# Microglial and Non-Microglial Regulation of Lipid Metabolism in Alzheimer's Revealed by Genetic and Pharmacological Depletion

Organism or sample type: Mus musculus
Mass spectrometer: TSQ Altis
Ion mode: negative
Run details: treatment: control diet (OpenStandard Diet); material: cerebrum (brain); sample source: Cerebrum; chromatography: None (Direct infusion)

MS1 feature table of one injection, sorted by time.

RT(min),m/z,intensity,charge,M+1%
0.44,855.0,6.0e4,-,-
0.44,561.8,5.9e4,-,-
0.44,575.7,5.9e4,-,-
0.44,979.4,5.8e4,1,49
0.44,934.5,5.6e4,-,-
0.44,897.9,5.0e4,-,-
0.44,986.3,4.4e4,-,-
0.44,775.6,1.0e6,-,-
0.44,833.6,8.4e5,-,-
0.44,738.5,5.0e5,-,-
0.44,760.6,2.1e5,1,64
0.44,783.3,1.1e5,-,-
0.44,657.3,9.4e4,-,-
0.44,735.2,8.8e4,-,-
0.44,647.7,7.9e4,-,-
0.44,905.5,7.5e4,-,-
0.44,622.0,6.5e4,-,-
0.44,505.3,6.5e4,-,-
0.44,546.5,5.8e4,-,-
0.44,970.9,4.9e4,-,-
0.44,949.5,4.2e4,-,-
0.45,841.6,4.2e5,-,-
0.45,804.6,2.0e5,-,-
0.45,815.6,1.0e5,-,-
0.45,919.3,7.6e4,1,54
0.45,968.8,4.2e4,-,-
0.46,783.7,1.2e5,-,-
0.46,619.9,1.1e5,-,-
0.46,856.5,1.1e5,-,-
0.46,732.1,1.1e5,1,59
0.46,588.4,1.1e5,-,-
0.46,812.1,8.9e4,-,-
0.46,619.1,6.7e4,-,-
0.46,640.4,6.0e4,-,-
0.46,616.8,6.0e4,-,-
0.46,946.0,5.4e4,-,-
0.46,690.1,4.1e4,-,-
0.47,576.3,3.6e4,-,-
0.49,545.9,6.8e4,-,-
